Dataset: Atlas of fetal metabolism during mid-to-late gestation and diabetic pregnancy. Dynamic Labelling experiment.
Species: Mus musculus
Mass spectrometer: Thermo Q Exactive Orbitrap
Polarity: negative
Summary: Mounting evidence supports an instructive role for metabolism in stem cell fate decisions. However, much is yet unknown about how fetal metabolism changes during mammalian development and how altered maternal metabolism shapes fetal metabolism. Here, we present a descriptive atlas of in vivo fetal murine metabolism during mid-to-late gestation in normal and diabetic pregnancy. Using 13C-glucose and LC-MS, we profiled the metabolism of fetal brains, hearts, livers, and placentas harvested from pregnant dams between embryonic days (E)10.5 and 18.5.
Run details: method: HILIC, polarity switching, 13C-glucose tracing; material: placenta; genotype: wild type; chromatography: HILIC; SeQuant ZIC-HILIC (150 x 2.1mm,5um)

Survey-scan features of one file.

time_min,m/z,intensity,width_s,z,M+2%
11.17,343.895,2.5e4,166,-,-
11.17,220.917,1.7e4,163,-,-
11.17,818.259,1.5e4,17,-,-
11.17,116.919,7.7e3,38,-,-
11.23,277.923,6.1e4,125,-,-
11.23,161.092,1.9e4,31,-,-
11.23,216.134,1.6e4,17,-,-
11.23,204.032,1.5e4,17,-,-
11.23,253.905,1.3e4,116,-,-
11.23,206.910,1.1e4,112,-,-
11.28,189.123,5.8e4,17,-,-
11.28,432.969,3.1e4,14,-,-
11.28,122.034,1.9e4,57,-,-
11.28,149.059,6.9e3,62,-,-
11.34,131.081,1.9e5,28,1,-
11.34,114.933,1.3e5,44,-,-
11.34,192.910,1.2e5,47,-,-
11.34,196.902,1.1e5,47,-,-
11.34,273.882,8.1e4,47,-,-
11.34,118.925,6.5e4,47,-,-
11.34,99.924,5.4e4,51,-,-
11.34,176.894,5.2e4,47,-,-
11.34,402.993,5.0e4,18,-,-
11.34,601.006,3.2e4,14,-,-
11.34,585.044,3.1e4,14,-,-
11.34,350.859,3.0e4,44,-,-
11.34,582.034,2.7e4,14,-,-
11.34,178.902,2.3e4,51,-,-
11.34,244.874,1.9e4,51,-,-
11.34,138.909,1.8e4,37,-,-
11.34,156.919,1.6e4,44,-,-
11.34,899.284,1.4e4,18,-,-
11.34,171.073,1.3e4,24,-,-
11.34,177.902,1.1e4,37,-,-
11.34,172.061,7.4e3,21,-,-
11.40,497.063,1.4e5,18,-,-
11.40,134.893,9.9e4,18,-,-
11.40,442.015,9.4e4,18,-,-
11.40,543.963,8.8e4,18,-,-
11.40,565.944,5.4e4,18,-,-
11.40,274.880,3.2e4,47,-,-
11.40,362.049,3.1e4,18,-,-
11.40,587.927,2.8e4,18,-,-
11.40,136.890,2.8e4,18,-,-
11.40,270.887,2.0e4,51,-,-
11.40,284.866,9.9e3,24,-,-
11.40,189.040,9.5e3,21,-,-
11.40,229.918,7.8e3,55,-,-
11.46,96.987,1.6e4,631,-,-
11.46,224.905,9.1e3,92,-,-
11.46,103.002,8.7e3,75,-,-
11.52,259.021,2.8e4,21,-,-
11.52,237.098,2.3e4,21,-,-
11.52,276.931,1.6e4,403,-,-
11.52,127.038,9.4e3,109,-,-
11.58,208.933,3.1e4,48,-,-
11.58,286.911,1.5e4,45,-,-
11.58,210.930,1.3e4,34,-,-
11.63,319.898,1.1e4,119,-,-
11.63,417.178,9.1e3,28,-,-
11.63,223.133,7.8e3,58,-,-
11.63,248.894,7.0e3,17,-,-
11.70,136.941,3.0e4,166,-,-
11.70,234.920,1.5e4,309,-,-
11.70,347.986,1.5e4,166,-,-
11.70,352.860,9.4e3,24,-,-
11.75,128.070,8.2e4,21,-,-
11.75,187.144,7.4e4,17,-,-
11.75,440.858,2.5e4,119,-,-
11.75,246.056,1.7e4,41,-,-
11.75,393.955,1.6e4,166,-,-
11.75,286.889,1.6e4,58,-,-
11.75,180.925,1.4e4,51,-,-
11.75,262.918,8.7e3,31,-,-
11.75,72.968,8.2e3,122,-,-
11.75,442.832,6.8e3,17,-,-
11.81,134.893,7.5e4,27,-,-
11.81,144.974,3.6e4,116,-,-
11.81,274.880,2.7e4,71,-,-
11.81,246.897,2.0e4,48,-,-
11.81,156.919,1.5e4,47,-,-
11.81,138.909,1.5e4,51,-,-
11.81,359.869,1.3e4,102,-,-
11.81,236.920,1.2e4,112,-,-
11.81,229.934,1.1e4,153,-,-
11.81,135.893,8.7e3,13,-,-
11.81,125.899,7.9e3,31,-,-
11.81,267.957,7.0e3,24,-,-
11.81,307.165,6.4e3,20,-,-
11.86,176.894,3.4e4,71,-,-
11.86,194.914,1.5e4,44,-,-
11.86,196.927,1.4e4,340,-,-
11.86,116.932,1.4e4,103,-,-
11.86,327.984,1.3e4,122,-,-
11.86,456.833,1.3e4,106,-,-
11.86,426.857,1.1e4,109,-,-
11.86,380.861,1.1e4,61,-,-
11.86,116.931,1.0e4,30,-,-
11.86,522.802,9.6e3,48,-,-
11.86,197.902,8.1e3,40,-,-
11.92,310.876,7.9e4,129,-,-
11.92,377.981,5.9e4,125,-,-
11.92,523.937,1.6e4,112,-,-
11.92,194.895,1.3e4,47,-,-
11.92,116.923,1.3e4,20,-,-
11.92,358.879,1.1e4,82,-,-
11.92,434.853,9.3e3,89,-,-
11.92,150.000,9.0e3,109,-,-
11.92,366.842,7.9e3,58,-,-
11.97,194.938,3.0e4,469,-,-
11.97,178.932,2.3e4,480,-,-
11.97,118.931,1.7e4,102,-,-
11.97,460.845,1.5e4,116,-,-
11.97,120.995,1.3e4,109,-,-
11.97,116.933,1.3e4,248,-,-
11.97,351.858,1.1e4,34,-,-
11.97,359.890,1.0e4,116,-,-
11.97,542.790,9.9e3,51,-,-
11.97,413.958,9.8e3,112,-,-
11.97,279.905,9.7e3,72,-,-
11.97,192.101,9.5e3,27,-,-
11.97,260.878,9.3e3,65,-,-
11.97,426.974,8.7e3,58,-,-
11.97,292.191,7.8e3,48,-,-
11.97,157.060,7.4e3,48,-,-
11.97,177.902,7.4e3,34,-,-
11.97,116.078,7.1e3,34,-,-
12.03,210.079,1.1e4,75,-,-
12.03,138.029,7.4e3,54,-,-
12.09,209.008,3.0e4,17,-,-
12.09,122.034,2.2e4,48,-,-
12.09,156.950,1.5e4,440,-,-
12.09,145.122,1.4e4,762,-,-
12.09,218.909,8.9e3,37,-,-
12.14,485.196,1.7e5,24,1,-
12.14,320.894,3.9e4,132,-,-
12.14,367.108,3.2e4,24,-,-
12.14,507.178,3.0e4,21,-,-
12.14,156.954,2.5e4,129,-,-
12.14,166.045,1.7e4,104,-,-
12.14,286.012,1.6e4,373,-,-
12.14,529.160,1.5e4,24,-,-
12.14,136.039,9.8e3,168,-,-
12.14,298.894,8.5e3,65,-,-
12.20,345.126,6.7e4,24,-,-
12.20,417.974,4.1e4,122,-,-
12.20,187.118,3.1e4,20,-,-
12.20,473.072,1.5e4,17,-,-
12.20,407.101,1.4e4,20,-,-
12.20,219.938,1.2e4,129,-,-
12.20,253.926,8.1e3,44,-,-
12.20,176.928,7.9e3,54,-,-
12.26,199.105,2.7e4,17,-,-
12.26,371.041,2.5e4,14,-,-
12.26,305.069,1.6e4,20,-,-
12.26,157.097,1.4e4,14,-,-
12.26,411.033,1.3e4,14,-,-
12.26,316.891,1.2e4,116,-,-
12.26,177.091,1.1e4,496,-,-
12.26,230.935,8.1e3,27,-,-
12.26,169.122,7.7e3,41,-,-
12.26,136.947,6.8e3,30,-,-
12.31,268.923,5.5e4,126,-,-
12.31,237.931,3.9e4,129,-,-
12.31,321.010,2.3e4,149,-,-
12.31,293.897,1.7e4,163,-,-
12.31,286.924,1.1e4,86,-,-
12.31,506.829,9.4e3,96,-,-
12.31,342.872,8.6e3,37,-,-
12.31,140.045,8.0e3,92,-,-
12.31,299.258,7.6e3,24,-,-
12.31,125.059,7.4e3,92,-,-
12.37,483.945,2.5e4,119,-,-
12.37,499.919,1.1e4,82,-,-
12.37,382.864,8.7e3,27,-,-
12.37,526.816,7.5e3,17,-,-
12.37,184.060,7.2e3,27,-,-
12.43,334.895,1.5e5,125,-,-
12.43,350.869,5.0e4,125,-,-
12.43,476.817,1.5e4,109,-,-
12.43,234.931,1.3e4,126,-,-
12.43,482.823,1.2e4,75,-,-
12.43,153.091,8.2e3,31,-,-
12.49,294.902,1.5e5,129,-,-
12.49,140.977,1.3e5,484,-,-
12.49,206.948,1.1e5,386,-,-
12.49,312.913,6.0e4,125,-,-
12.49,360.886,2.3e4,149,-,-
12.49,276.900,1.5e4,78,-,-
12.49,420.853,1.4e4,116,-,-
12.49,234.943,1.4e4,119,-,-
12.49,589.909,1.4e4,99,-,-
12.49,361.002,9.9e3,102,-,-
12.49,520.808,8.7e3,51,-,-
12.54,292.890,2.0e4,185,-,-
12.54,166.956,1.5e4,473,-,-
12.54,433.947,1.2e4,109,-,-
12.54,105.934,6.9e3,27,-,-
12.60,392.832,8.2e3,47,-,-
12.60,172.991,7.7e3,57,-,-
12.66,386.006,1.8e5,14,-,-
12.66,172.060,1.1e5,17,-,-
12.66,407.988,1.0e5,14,-,-
12.66,110.023,9.3e4,17,-,-
12.66,111.007,7.2e4,17,-,-
12.66,146.044,7.0e4,17,-,-
12.66,159.526,6.4e4,14,-,-
12.66,128.526,5.4e4,14,-,-
12.66,188.034,2.9e4,705,-,-
12.66,336.897,2.7e4,24,-,-
12.66,423.962,2.5e4,14,-,-
12.66,513.952,2.4e4,14,-,-
12.66,233.923,2.3e4,333,-,-
12.66,257.923,1.1e4,495,-,-
12.66,388.890,9.3e3,20,-,-
12.66,184.936,7.6e3,24,-,-
12.71,232.923,1.5e5,363,-,-
12.71,154.049,1.2e4,34,-,-
12.82,432.994,1.5e4,33,-,-
12.88,337.184,3.1e4,36,-,-
12.88,406.018,2.3e4,33,-,-
12.88,393.002,2.1e4,29,-,-
12.88,236.104,1.9e4,830,-,-
12.88,546.068,1.8e4,29,-,-
12.88,331.046,1.1e4,20,-,-
12.88,137.023,9.4e3,129,-,-
12.88,271.227,8.3e3,47,-,-
12.88,157.060,7.6e3,29,-,-
12.93,115.919,1.2e5,67,-,-
12.93,230.074,1.1e5,23,-,-
12.93,459.140,9.7e4,16,-,-
12.93,265.056,9.5e4,23,-,-
12.93,419.148,9.4e4,16,-,-
12.93,397.017,9.4e4,29,-,-
12.93,525.112,7.6e4,16,-,-
12.93,251.061,7.1e4,23,-,-
12.93,353.176,6.7e4,16,-,-
12.93,143.081,6.0e4,26,-,-
12.93,146.094,6.0e4,20,-,-
12.93,223.087,5.9e4,26,-,-
12.93,300.054,5.9e4,23,-,-
12.93,356.184,5.6e4,33,-,-
12.93,181.058,5.4e4,26,-,-
12.93,269.072,5.4e4,20,-,-
12.93,372.999,5.3e4,26,-,-
12.93,287.038,4.9e4,23,-,-
12.93,334.140,4.0e4,23,-,-
12.93,307.028,4.0e4,26,-,-
12.93,565.104,3.9e4,20,-,-
12.93,440.104,3.7e4,29,-,-
12.93,455.125,2.8e4,16,-,-
12.93,263.079,2.7e4,26,-,-
12.93,205.076,2.7e4,20,-,-
12.93,199.068,2.7e4,26,-,-
12.93,433.142,2.5e4,13,-,-
12.93,631.075,2.5e4,20,-,-
12.93,267.035,2.4e4,20,-,-
12.93,329.158,2.4e4,20,-,-
12.93,477.106,2.3e4,20,-,-
12.93,457.018,2.1e4,16,-,-
12.93,693.198,2.1e4,13,-,-
12.93,225.082,2.1e4,20,-,-
12.93,475.114,2.1e4,13,-,-
12.93,541.086,2.0e4,16,-,-
12.93,482.971,1.8e4,23,-,-
12.93,186.112,1.8e4,844,-,-
12.93,381.201,1.7e4,476,-,-
12.93,448.988,1.5e4,23,-,-
12.93,294.178,1.5e4,763,-,-
12.93,165.063,1.5e4,23,-,-
12.93,581.078,1.5e4,16,-,-
12.93,301.064,1.4e4,23,-,-
12.93,340.046,1.4e4,26,-,-
12.93,329.051,1.3e4,23,-,-
12.93,116.919,1.3e4,16,-,-
12.93,582.930,1.1e4,16,-,-
12.93,386.180,1.1e4,279,-,-
12.93,647.049,1.1e4,16,-,-
12.93,461.158,1.0e4,181,-,-
12.93,208.096,1.0e4,390,-,-
12.93,226.107,9.6e3,91,-,-
12.99,203.055,1.2e5,36,-,-
12.99,145.091,5.6e4,20,-,-
12.99,374.132,4.2e4,23,-,-
12.99,205.052,4.2e4,36,-,-
12.99,327.030,4.1e4,26,-,-
12.99,141.065,3.2e4,29,-,-
12.99,144.044,2.7e4,705,-,-
12.99,145.101,2.6e4,26,-,-
12.99,480.096,2.5e4,26,-,-
12.99,488.980,2.0e4,29,-,-
12.99,379.041,1.5e4,16,-,-
12.99,173.092,1.3e4,16,-,-
12.99,363.038,1.2e4,20,-,-
12.99,671.069,1.1e4,20,-,-
12.99,163.047,1.1e4,20,-,-
12.99,341.056,1.1e4,20,-,-
12.99,255.038,1.1e4,36,-,-
12.99,235.180,1.0e4,266,-,-
12.99,127.013,1.0e4,111,-,-
12.99,185.963,9.6e3,151,-,-
12.99,544.945,8.8e3,20,-,-
12.99,207.138,8.6e3,16,-,-
12.99,446.011,8.1e3,29,-,-
13.04,126.054,4.0e4,59,-,-
13.04,412.991,3.2e4,29,-,-
13.04,210.084,2.7e4,39,-,-
13.04,478.963,2.0e4,33,-,-
13.04,260.128,1.1e4,252,-,-
13.04,504.953,1.1e4,20,-,-
13.04,263.067,1.1e4,20,-,-
13.04,136.935,1.0e4,99,-,-
13.10,462.989,5.9e4,36,-,-
13.10,584.927,8.8e3,13,-,-
13.10,220.886,7.1e3,13,-,-
13.15,229.079,6.1e4,43,-,-
13.15,502.981,2.9e4,40,-,-
13.15,568.952,1.9e4,36,-,-
13.15,256.914,7.6e3,16,-,-
13.20,194.089,6.1e4,43,-,-
13.20,392.832,8.6e3,16,-,-
13.26,208.933,2.8e4,46,-,-
13.26,246.056,1.1e4,49,-,-
13.26,286.911,1.1e4,30,-,-
13.26,416.852,9.4e3,17,-,-
13.26,220.917,9.0e3,20,-,-
13.26,417.178,8.9e3,43,-,-
13.31,180.925,1.1e4,36,-,-
13.31,229.934,9.8e3,20,-,-
13.31,347.986,9.4e3,16,-,-
13.31,238.928,9.0e3,23,-,-
13.37,293.897,9.7e3,16,-,-
13.37,200.172,8.0e3,20,-,-
13.42,166.046,1.6e4,53,-,-
13.42,246.897,1.2e4,36,-,-
13.42,210.930,1.1e4,43,-,-
13.42,216.087,9.1e3,87,-,-
13.42,342.871,8.3e3,17,-,-
13.42,361.003,7.1e3,17,-,-
13.48,174.953,5.4e4,423,-,-
13.48,134.893,2.8e4,62,-,-
13.48,377.018,1.2e4,17,-,-
13.48,239.870,8.4e3,46,-,-
13.53,341.190,6.6e4,20,-,-
13.53,155.945,5.9e4,380,-,-
13.53,391.178,4.9e4,17,-,-
13.53,231.062,4.4e4,20,-,-
13.53,293.062,4.3e4,23,-,-
13.53,279.067,4.0e4,26,-,-
13.53,284.070,3.1e4,23,-,-
13.53,211.059,2.6e4,26,-,-
13.53,173.097,2.0e4,16,-,-
13.53,422.987,1.9e4,23,-,-
13.53,424.120,1.7e4,20,-,-
13.53,251.093,1.7e4,17,-,-
13.53,357.015,1.6e4,23,-,-
13.53,367.020,1.3e4,17,-,-
13.53,284.023,1.1e4,13,-,-
13.53,222.096,8.4e3,17,-,-
13.53,310.901,7.9e3,30,-,-
13.53,120.044,7.0e3,36,-,-
13.59,301.049,1.8e5,26,1,-
13.59,369.196,1.5e5,17,-,-
13.59,156.076,1.4e5,20,-,-
13.59,341.041,8.2e4,26,-,-
13.59,173.956,8.1e4,386,-,-
13.59,407.013,6.7e4,26,-,-
13.59,174.100,4.8e4,23,-,-
13.59,362.146,3.9e4,20,-,-
13.59,413.160,3.6e4,17,-,-
13.59,384.190,3.6e4,23,-,-
13.59,317.023,3.3e4,26,-,-
13.59,447.005,2.8e4,26,-,-
13.59,384.128,2.7e4,26,-,-
13.59,385.031,2.6e4,26,-,-
13.59,315.044,2.5e4,20,-,-
13.59,337.026,2.5e4,20,-,-
13.59,497.142,2.4e4,13,-,-
13.59,512.977,2.3e4,23,-,-
13.59,258.081,1.8e4,16,-,-
13.59,251.052,1.7e4,23,-,-
13.59,257.085,1.6e4,17,-,-
13.59,490.092,1.5e4,20,-,-
13.59,365.190,1.4e4,13,-,-
13.59,350.042,1.2e4,17,-,-
13.59,407.046,1.2e4,13,-,-
13.59,390.034,1.1e4,13,-,-
13.59,132.078,1.1e4,13,-,-
13.59,226.107,8.7e3,100,-,-
13.59,149.059,7.1e3,33,-,-
13.64,125.096,1.1e4,399,-,-
13.64,221.081,8.7e3,89,-,-
13.64,157.060,8.0e3,67,-,-
13.70,156.943,3.7e4,376,-,-
13.70,505.986,1.0e4,47,-,-
13.70,105.054,8.5e3,123,-,-
13.70,139.936,8.5e3,53,-,-
13.70,145.060,7.9e3,50,-,-
13.70,182.930,7.7e3,30,-,-
13.70,236.123,6.9e3,20,-,-
